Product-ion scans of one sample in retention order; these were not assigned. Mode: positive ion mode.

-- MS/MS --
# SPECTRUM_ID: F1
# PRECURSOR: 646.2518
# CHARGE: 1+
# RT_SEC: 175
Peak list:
156.138;100 384.144;94 299.054;30 287.055;27 385.148;20 144.140;14 85.028;13 327.055;13
329.065;12 466.114;10 438.155;10 157.144;9 413.094;9 283.065;9 500.198;8 502.142;7
313.076;7 311.059;7 300.063;7 323.059;7 100.077;6 88.113;3 313.039;3 186.151;3
395.081;3 339.090;2 501.199;2 482.187;2

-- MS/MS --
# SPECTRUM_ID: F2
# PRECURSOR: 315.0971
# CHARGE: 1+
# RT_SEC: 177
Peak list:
217.061;100 315.097;21 218.064;13 177.055;6 121.065;2 145.028;2 297.087;2 178.058;1

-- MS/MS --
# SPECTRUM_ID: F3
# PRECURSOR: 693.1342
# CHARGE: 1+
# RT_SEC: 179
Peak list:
403.034;100 385.023;45 401.017;33 469.044;26 404.037;19 419.028;17 421.044;16 417.049;15
389.017;14 501.071;13 487.055;11 386.026;11 441.050;11 402.021;10 399.040;9 483.060;8
427.033;8 457.045;8 519.082;8 375.040;7 459.059;7 529.075;7 367.019;7 445.044;7
470.048;7 188.092;6 407.035;5 383.015;5

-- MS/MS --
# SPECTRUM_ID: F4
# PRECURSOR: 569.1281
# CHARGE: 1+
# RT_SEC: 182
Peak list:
184.073;100 285.084;18 569.124;15 86.097;13 467.104;9 303.091;8 466.097;7 125.001;6
85.029;5 216.028;4 189.141;3 551.124;3 286.090;3 552.128;3 320.069;3 449.089;3
127.040;2 319.062;2 148.114;2 467.042;2 177.058;2 97.029;2 99.045;2 448.080;2
185.079;2 335.060;2 159.030;2 352.115;2

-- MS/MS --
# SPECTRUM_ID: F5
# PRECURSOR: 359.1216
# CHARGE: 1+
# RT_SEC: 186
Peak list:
221.090;100 146.058;28 178.084;19 222.093;11 156.102;10 196.095;9 311.145;4 189.066;4
106.051;3 221.059;3 163.114;3 312.154;3 211.115;3 177.057;3 255.086;2 166.085;1
166.052;1 123.119;1 85.029;1 147.062;1 86.097;1 164.069;1 191.108;1 119.087;1
314.140;1 88.040;1

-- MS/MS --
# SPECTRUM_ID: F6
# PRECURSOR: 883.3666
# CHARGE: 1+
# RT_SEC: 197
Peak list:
369.108;100 401.134;41 566.215;40 387.120;30 728.270;29 368.101;27 370.111;25 315.098;23
400.128;19 384.145;15 567.217;14 347.124;12 460.160;12 341.119;11 402.145;9 729.286;9
534.196;9 220.101;8 325.124;7 299.061;7 369.066;5 166.088;4 388.129;4 316.103;3
461.161;3 295.111;3 325.037;3 138.093;3

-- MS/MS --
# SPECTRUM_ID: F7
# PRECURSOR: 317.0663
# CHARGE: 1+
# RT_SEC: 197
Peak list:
257.044;100 121.029;26 258.048;19 257.007;3 229.053;3 317.070;3 223.027;2 84.961;2
122.033;2 259.054;1 209.010;1 258.023;1

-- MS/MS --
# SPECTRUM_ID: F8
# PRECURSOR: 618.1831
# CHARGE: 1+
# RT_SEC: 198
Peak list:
329.066;100 299.054;71 341.066;60 311.054;48 313.075;47 85.029;36 351.049;34 330.076;24
313.038;21 323.054;20 395.084;19 368.085;19 327.056;16 378.069;16 396.080;16 325.076;14
312.063;13 343.087;13 113.061;13 455.108;12 353.071;12 367.087;11 300.062;10 440.106;6
542.138;6 339.090;6 394.097;6 287.059;6

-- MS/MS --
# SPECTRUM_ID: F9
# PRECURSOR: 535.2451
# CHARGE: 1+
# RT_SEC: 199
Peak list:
287.055;100 288.058;19 165.141;11 464.170;10 84.081;9 535.248;6 398.124;6 287.026;5
339.091;2 465.183;2 432.157;2 184.074;1 503.223;1 289.065;1 82.066;1 387.201;1
299.061;1 404.155;1 137.025;1

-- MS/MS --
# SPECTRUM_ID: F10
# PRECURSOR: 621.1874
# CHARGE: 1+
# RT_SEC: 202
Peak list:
287.055;100 343.082;49 443.098;24 288.058;18 313.070;16 425.087;12 475.124;11 344.085;10
325.070;8 444.101;8 353.066;7 329.071;7 415.103;6 397.094;5 85.029;5 399.071;5
341.071;5 383.084;4 355.088;4 314.079;4 457.121;4 327.093;3 354.077;3 439.112;3
357.103;3 343.043;3 426.096;3 476.134;3

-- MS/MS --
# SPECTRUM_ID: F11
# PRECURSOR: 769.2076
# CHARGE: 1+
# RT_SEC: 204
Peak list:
299.054;100 194.045;94 396.072;94 368.077;89 329.065;61 413.087;53 315.055;51 327.056;41
397.076;31 311.060;29 394.099;29 395.086;29 440.106;28 287.059;24 367.087;23 313.039;23
422.094;23 166.052;22 314.072;21 369.085;20 605.153;19 300.062;19 262.256;18 339.055;18
351.055;17 323.056;11 339.090;11 138.057;9

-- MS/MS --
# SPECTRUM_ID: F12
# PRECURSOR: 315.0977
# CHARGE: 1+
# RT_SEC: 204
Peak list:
217.061;100 276.157;56 105.070;31 315.098;23 218.068;18 286.148;7 150.094;7 232.931;7
250.943;5 256.229;5 285.162;3 271.123;3 138.056;3 132.070;3 287.150;3 81.071;2
106.074;2 132.082;2 200.167;2 297.126;2 133.077;2 150.055;2 202.112;2 84.961;2
186.924;2 109.102;2 235.140;1 111.124;1

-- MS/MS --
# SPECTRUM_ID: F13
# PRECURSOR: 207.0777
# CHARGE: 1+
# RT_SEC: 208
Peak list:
166.050;100 84.960;72 143.997;32 102.970;16 125.986;14 167.053;11 120.981;7 149.060;5
162.007;3 177.055;2 110.060;2 95.049;2 167.013;1 145.028;1 194.045;1

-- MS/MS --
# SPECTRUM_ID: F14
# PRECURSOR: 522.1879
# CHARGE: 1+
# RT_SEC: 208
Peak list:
399.119;100 400.122;27 367.092;15 295.108;12 339.098;10 368.098;8 369.107;8 293.092;7
353.113;6 279.076;5 311.102;4 401.124;4 321.092;4 323.103;4 325.123;4 267.117;3
341.119;3 294.103;3 280.087;3 296.116;3 340.108;3 399.045;3 325.086;3 281.095;2
349.088;2 370.118;1 308.081;1 371.128;1

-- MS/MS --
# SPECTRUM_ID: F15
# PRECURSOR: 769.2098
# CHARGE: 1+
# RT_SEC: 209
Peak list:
194.045;100 299.054;64 413.087;47 315.055;47 368.077;46 329.065;39 327.049;35 396.072;32
314.065;30 395.085;26 394.092;20 311.054;17 287.055;16 430.114;15 414.090;15 313.033;14
300.059;14 316.053;13 339.055;13 422.088;12 367.089;11 262.257;10 507.115;10 195.051;9
339.092;9 397.083;9 178.052;8 440.105;8

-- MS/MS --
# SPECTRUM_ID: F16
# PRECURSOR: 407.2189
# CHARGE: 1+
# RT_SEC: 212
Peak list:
362.197;100 178.086;94 363.201;28 407.215;24 133.061;22 179.092;13 367.186;12 206.084;9
372.186;8 362.155;5 344.193;5 349.195;4 390.234;4 150.057;4 85.029;4 320.191;4
90.977;4 95.086;3 190.087;3 176.072;3 91.055;3 327.183;3 331.257;3 87.056;3
85.925;2

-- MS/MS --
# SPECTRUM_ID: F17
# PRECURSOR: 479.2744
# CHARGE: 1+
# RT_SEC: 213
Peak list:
155.043;100 277.179;55 347.219;52 351.217;45 137.060;44 368.280;26 295.190;23 110.071;22
231.178;13 138.018;11 156.079;11 85.029;11 111.045;11 348.229;10 249.189;10 135.118;5
432.292;5 81.071;4 95.086;4 203.181;4 350.275;4 107.086;4 95.050;4 433.293;4
109.102;4 275.203;3 95.061;3 133.102;3

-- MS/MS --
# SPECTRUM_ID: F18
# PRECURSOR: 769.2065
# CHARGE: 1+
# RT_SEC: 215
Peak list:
194.045;100 299.054;61 413.086;51 329.065;49 315.055;49 368.077;47 396.072;33 327.049;30
395.085;26 394.091;22 311.054;21 314.065;20 414.091;17 313.037;14 287.059;14 300.059;13
178.052;12 430.121;11 339.092;11 339.055;11 262.257;10 367.088;10 440.107;9 369.088;9
323.060;9 195.051;9 422.097;8 316.059;8

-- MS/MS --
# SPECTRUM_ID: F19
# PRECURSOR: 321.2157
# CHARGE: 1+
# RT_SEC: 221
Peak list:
321.217;100 125.097;4 107.087;4 81.071;3 169.028;3 91.055;3 93.071;3 178.111;3
83.050;3 145.103;2 121.066;2 141.092;2 293.091;2 202.111;2 291.201;2 276.162;2
111.922;2 117.871;2 133.103;2

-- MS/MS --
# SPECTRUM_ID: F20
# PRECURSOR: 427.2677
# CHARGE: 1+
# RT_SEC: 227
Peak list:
427.267;100 338.305;58 339.309;23 409.379;21 410.382;11 102.091;10 143.096;4 340.318;4
95.086;3 364.251;3 202.108;3 81.070;2 133.062;2 232.931;2 123.118;2 104.108;2
281.175;2 84.082;2 97.102;1 355.337;1 145.050;1 411.392;1 409.277;1 250.941;1
112.113;1 109.102;1 243.150;1 140.070;1

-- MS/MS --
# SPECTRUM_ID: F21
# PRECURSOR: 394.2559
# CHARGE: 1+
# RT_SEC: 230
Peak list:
394.257;100 238.141;89 118.086;50 239.148;13 179.107;10 238.119;5 377.235;5 350.203;5
81.071;4 362.237;4 248.168;4 123.118;3 83.086;3 133.102;3 187.204;3 194.047;3

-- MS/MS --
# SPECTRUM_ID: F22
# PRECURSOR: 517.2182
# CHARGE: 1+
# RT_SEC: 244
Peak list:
405.225;100 406.229;25 517.215;18 349.200;10 305.104;9 137.061;8 134.984;6 351.188;5
269.111;5 405.175;4 184.075;3 423.240;3 271.063;3 277.184;3 419.118;2 107.086;2
403.182;2 350.205;2 407.235;2 471.170;2 140.070;2 81.071;1 186.969;1 168.961;1
493.086;1 419.338;1 159.118;1 280.286;1

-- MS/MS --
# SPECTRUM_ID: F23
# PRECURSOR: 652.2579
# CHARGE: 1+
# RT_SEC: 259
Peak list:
312.050;100 652.257;70 328.102;28 330.060;23 523.213;23 379.161;19 201.019;15 219.032;14
255.030;14 268.065;13 222.058;11 191.019;11 294.044;10 286.076;10 577.236;10 363.191;9
524.226;9 211.041;9 464.175;8 346.044;8 634.259;7 267.032;5 313.057;5 240.069;4
344.028;4 229.051;4 329.109;4 331.066;4

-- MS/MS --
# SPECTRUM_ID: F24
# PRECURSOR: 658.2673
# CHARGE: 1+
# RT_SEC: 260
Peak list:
658.273;100 529.235;62 189.025;48 300.056;38 301.046;31 640.273;21 199.048;10 225.028;10
318.070;9 174.015;9 273.049;8 530.237;7 316.111;7 120.004;6 239.042;6 292.251;6
217.058;6 167.003;6 313.256;6 93.071;5 119.097;4

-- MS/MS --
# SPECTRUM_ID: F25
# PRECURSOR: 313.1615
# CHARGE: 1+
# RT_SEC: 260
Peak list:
209.115;100 297.086;55 150.055;50 210.118;13 194.045;12 166.050;10 282.063;5 313.162;5
95.049;4 248.900;2 245.117;2 195.139;2 139.063;1 192.910;1 141.054;1 84.960;1
266.911;1 295.152;1

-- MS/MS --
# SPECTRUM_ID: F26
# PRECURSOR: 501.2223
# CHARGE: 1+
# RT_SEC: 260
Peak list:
389.230;100 501.222;39 390.233;29 134.982;15 407.248;4 391.242;4 333.206;4 109.102;4
124.113;3 293.215;2 97.102;2 390.187;2 209.020;2 107.086;2 125.097;2 119.087;1
334.211;1 133.102;1 201.117;1 81.071;1 90.899;1 121.103;1 116.981;1

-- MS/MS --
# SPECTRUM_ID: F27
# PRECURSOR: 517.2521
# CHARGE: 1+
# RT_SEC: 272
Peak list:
405.261;100 406.264;34 517.254;27 134.982;14 147.044;9 349.241;7 423.280;5 140.070;5
405.210;5 407.273;2 83.086;2 184.075;2 277.218;2 485.234;2 209.022;2 113.001;2
165.130;2 430.223;2 81.071;2 271.064;2 350.243;2 398.197;2 95.086;1 214.176;1
121.102;1 135.118;1 131.086;1 195.768;1

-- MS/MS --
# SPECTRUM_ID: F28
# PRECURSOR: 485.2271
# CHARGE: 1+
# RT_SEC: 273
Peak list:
373.235;100 374.238;28 485.227;24 134.982;20 469.233;10 317.209;7 179.146;4 375.249;4
391.254;4 81.071;4 93.071;3 90.978;3 95.086;3 91.055;2 107.087;2 209.021;1
350.898;1 357.246;1 151.113;1 160.135;1 121.102;1 137.097;1 275.201;1 105.071;1

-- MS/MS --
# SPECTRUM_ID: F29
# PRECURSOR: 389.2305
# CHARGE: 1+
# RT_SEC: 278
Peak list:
149.023;100 389.230;78 349.170;10 167.034;9 193.123;8 269.110;5 121.066;4 166.052;4
367.185;3 358.206;3 81.034;2 229.077;2 367.145;2 225.151;2 331.163;2 123.118;1
350.175;1 213.082;1 385.159;1 349.217;1 194.030;1 194.047;1

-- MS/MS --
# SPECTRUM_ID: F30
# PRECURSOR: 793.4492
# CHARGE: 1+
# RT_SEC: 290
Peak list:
437.193;100 438.197;28 379.245;18 380.249;4 439.200;3

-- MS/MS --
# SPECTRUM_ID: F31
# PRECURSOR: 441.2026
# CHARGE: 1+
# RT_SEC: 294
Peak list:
441.201;100 347.219;54 329.208;41 134.982;29 348.224;15 402.252;13 330.211;12 313.205;10
255.080;5 331.222;5 107.087;4 81.071;2 209.118;2 95.050;2 79.055;2 95.086;1
395.353;1 83.086;1 98.993;1 123.118;1 121.102;1 103.913;1 87.044;1

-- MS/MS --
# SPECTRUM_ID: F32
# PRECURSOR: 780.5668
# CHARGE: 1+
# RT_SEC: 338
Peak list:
184.073;100 86.096;20 146.982;19 668.457;10 597.485;7 667.453;5 125.000;5 721.478;4
598.490;4 780.567;4 669.461;4 185.077;3 81.070;3 95.086;3 722.480;3 134.982;2
575.503;2 109.101;2 471.248;1 104.107;1 93.070;1 137.060;1

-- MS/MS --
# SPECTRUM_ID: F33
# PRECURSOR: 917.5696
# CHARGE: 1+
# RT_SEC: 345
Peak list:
551.266;100 552.272;58 639.277;26 553.277;13 640.284;12 517.223;12 917.574;10 589.245;9
479.248;7 579.240;7 487.222;6 607.254;6 621.260;5 529.225;5 537.252;5 493.262;5
590.250;5 547.233;4 480.252;4 518.227;4 830.570;4 501.238;4 519.244;3 535.246;3
538.261;3 551.140;3 503.252;3 580.249;3

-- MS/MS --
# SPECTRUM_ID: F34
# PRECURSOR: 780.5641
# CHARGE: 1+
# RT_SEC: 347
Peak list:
184.073;100 86.096;15 668.455;12 146.982;9 667.469;6 669.478;5 125.000;4 95.085;4
81.070;4 597.486;3 185.077;3 121.103;2 598.486;2 109.101;2 107.087;2 134.983;2
780.570;2 722.500;1 104.108;1 147.119;1 721.494;1 331.270;1 339.296;1 349.206;1
119.087;1 575.516;1 135.118;1 651.479;1

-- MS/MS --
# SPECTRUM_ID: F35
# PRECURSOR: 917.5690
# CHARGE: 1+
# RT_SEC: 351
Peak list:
551.266;100 552.272;60 639.277;26 640.281;11 917.575;11 553.278;10 579.255;7 517.225;7
479.248;7 259.169;5 537.253;5 607.253;5 621.257;5 547.237;4 535.245;4 641.279;4
518.236;4 260.177;4 830.586;3 501.238;3 519.245;3 493.268;3 538.263;3 503.252;3
83.086;3 609.252;3 480.258;3 293.132;3

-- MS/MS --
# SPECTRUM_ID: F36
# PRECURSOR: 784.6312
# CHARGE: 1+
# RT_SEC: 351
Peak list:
262.253;100 184.073;62 263.256;19 586.556;14 124.087;9 280.263;8 587.560;7 250.253;6
604.568;6 86.097;6 94.065;4 81.070;4 185.077;4 93.070;4 95.085;4 121.101;4
245.227;4 588.569;4 342.337;3 605.571;3 119.086;3 233.226;3 105.070;3 79.054;3
135.117;3 125.000;3 133.101;3 107.086;3

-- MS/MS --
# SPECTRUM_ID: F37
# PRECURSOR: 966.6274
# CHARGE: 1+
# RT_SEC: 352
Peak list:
259.169;100 260.172;20 203.107;13 219.177;5 259.143;5 219.104;4 298.147;1 133.103;1
447.352;1 408.172;1 768.269;1 615.595;1 83.086;1

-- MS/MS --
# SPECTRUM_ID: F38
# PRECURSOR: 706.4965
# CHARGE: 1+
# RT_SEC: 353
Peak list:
495.266;100 551.328;52 439.203;49 607.391;48 663.454;32 496.269;29 383.141;25 608.394;18
552.332;16 664.457;13 440.206;12 327.077;10 576.507;5 384.144;5 497.272;4 609.398;3
577.510;2 665.461;2 553.336;2 328.080;2 441.212;1 95.085;1 81.070;1

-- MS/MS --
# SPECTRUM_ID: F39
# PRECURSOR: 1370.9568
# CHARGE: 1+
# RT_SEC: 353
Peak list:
495.266;100 663.454;73 551.328;52 607.391;50 439.203;46 664.457;35 496.269;35 608.395;20
383.141;20 552.332;19 440.207;15 708.512;6 665.460;5 327.078;5 497.273;4 384.144;4
709.513;4 609.396;3 553.336;2 597.484;2 441.209;2 328.081;1

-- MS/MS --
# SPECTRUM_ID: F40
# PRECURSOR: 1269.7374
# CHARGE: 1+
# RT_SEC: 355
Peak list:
607.292;100 608.295;40 547.270;22 548.273;8 609.297;4 461.232;4 460.225;3 462.237;1

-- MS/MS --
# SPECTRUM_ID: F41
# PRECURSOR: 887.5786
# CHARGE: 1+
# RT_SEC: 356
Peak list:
575.265;100 473.233;62 576.269;51 515.244;40 593.273;28 459.216;24 474.238;24 487.253;23
533.257;22 516.248;20 460.222;17 531.237;17 591.263;16 609.269;16 592.267;15 547.274;15
488.253;14 608.276;11 594.288;10 534.267;10 870.581;9 461.241;9 532.253;8 577.282;8
81.071;8 869.578;7 95.086;7 549.254;7

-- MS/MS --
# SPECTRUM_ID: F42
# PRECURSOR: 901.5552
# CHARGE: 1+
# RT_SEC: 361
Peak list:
605.239;100 545.218;68 606.243;49 623.267;32 546.221;28 591.263;24 573.214;18 517.223;16
607.250;14 529.224;13 499.211;13 624.276;12 531.238;12 563.272;11 575.269;11 592.266;10
622.257;10 625.263;8 621.234;8 518.227;8 574.214;7 532.245;7 515.246;6 530.227;6
564.267;5 500.219;5 547.291;5 535.235;5

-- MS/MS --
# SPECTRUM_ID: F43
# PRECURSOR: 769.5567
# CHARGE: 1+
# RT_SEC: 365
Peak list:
352.176;100 334.164;89 288.159;29 408.238;27 306.169;22 335.168;20 353.179;19 316.154;19
242.154;16 270.149;15 260.164;11 409.243;9 262.253;7 243.141;7 289.167;6 447.355;5
184.076;5 298.148;5 307.177;5 195.006;5 352.134;4 317.163;4 81.071;3 390.234;3
261.151;3 95.087;3 464.307;3 146.095;3

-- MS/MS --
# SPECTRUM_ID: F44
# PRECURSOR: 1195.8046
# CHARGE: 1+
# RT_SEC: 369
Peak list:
549.249;100 550.255;67 1195.802;54 533.254;46 609.282;31 593.285;27 917.522;24 534.266;20
918.520;10 608.271;10 551.264;9 565.289;8 493.266;8 592.271;7 1164.417;6 536.249;6
791.148;6 127.163;4

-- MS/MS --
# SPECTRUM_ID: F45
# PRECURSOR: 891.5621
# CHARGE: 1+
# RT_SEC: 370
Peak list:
613.264;100 612.258;84 571.254;77 423.218;70 614.268;31 570.261;30 424.222;30 572.258;26
569.266;25 496.250;18 891.563;18 495.239;16 527.265;15 849.553;14 509.230;14 483.243;11
197.081;8 511.231;8 481.221;8 568.268;8 525.248;8 440.219;8 510.233;8 497.232;7
850.552;7 539.240;7 512.239;7 484.246;6

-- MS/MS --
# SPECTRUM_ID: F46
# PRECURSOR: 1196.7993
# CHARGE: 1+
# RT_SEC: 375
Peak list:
549.248;100 550.254;85 1196.807;56 533.252;37 534.269;34 593.284;28 551.268;13 610.283;13
918.517;12 609.278;11 465.234;11 594.282;9 592.275;9 817.768;7 917.522;7 924.614;7
602.793;6 565.288;6 581.250;6 519.281;6 477.235;6 274.261;6 187.052;5 84.876;5
131.872;5

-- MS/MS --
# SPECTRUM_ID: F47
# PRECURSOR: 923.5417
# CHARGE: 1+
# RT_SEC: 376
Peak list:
537.226;100 645.255;47 538.229;40 551.205;38 646.258;22 552.219;13 629.237;11 613.254;10
556.207;10 627.236;10 569.225;9 595.204;8 81.071;5 525.232;5 349.206;4 628.236;4
601.250;4 95.086;4 117.092;4 107.086;4 614.249;3 91.058;3 539.241;3 93.070;3
121.102;3 432.209;3 146.095;3 537.542;3

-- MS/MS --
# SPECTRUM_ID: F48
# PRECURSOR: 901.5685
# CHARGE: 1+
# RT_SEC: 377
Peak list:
591.260;100 605.240;74 531.239;58 545.218;47 563.267;47 592.264;42 623.286;35 606.242;31
559.234;25 532.243;23 564.270;20 515.244;18 546.221;17 485.234;15 503.245;14 624.286;14
573.214;12 529.223;11 517.222;10 499.213;10 560.239;9 901.580;9 622.276;8 516.248;8
625.266;8 475.223;7 549.253;7 593.263;7

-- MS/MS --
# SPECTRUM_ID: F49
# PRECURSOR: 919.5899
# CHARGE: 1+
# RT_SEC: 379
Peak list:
641.296;100 919.593;78 581.276;73 640.287;46 642.301;42 582.278;31 609.271;30 277.184;15
137.060;14 610.274;13 535.243;11 507.248;11 566.257;9 595.263;9 295.195;9 567.264;8
81.071;8 580.274;8 95.086;4 504.251;4 565.254;4 639.271;4 643.240;4 594.254;4
503.250;4 575.509;4 886.568;4 596.268;4

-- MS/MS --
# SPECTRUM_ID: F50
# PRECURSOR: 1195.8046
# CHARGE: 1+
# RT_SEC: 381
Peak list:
549.249;100 550.255;66 533.254;49 1195.812;24 609.271;23 534.268;19 593.288;18 465.237;16
551.269;13 537.258;13 536.252;13 610.283;12 463.218;8 918.537;6 608.276;6 594.285;6
476.229;6 917.530;6 538.266;6 493.264;5 592.277;4 494.269;4 531.274;4 315.746;4
853.852;4 911.526;4 627.679;4 315.984;3

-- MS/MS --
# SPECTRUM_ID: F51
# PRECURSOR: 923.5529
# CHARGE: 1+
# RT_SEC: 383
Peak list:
537.226;100 538.229;35 645.268;17 923.553;13 646.272;8 613.243;7 539.233;6 537.147;4
556.209;4 614.256;4 551.211;2 629.238;2 81.071;2 117.092;2 95.086;1 349.203;1
93.071;1 91.058;1 522.210;1 627.235;1

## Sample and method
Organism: Zea mays
MS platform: Q-Exactive
Preparation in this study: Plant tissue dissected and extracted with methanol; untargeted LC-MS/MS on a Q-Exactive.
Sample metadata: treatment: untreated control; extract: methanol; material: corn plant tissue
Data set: Corn-Bacillus Interaction V
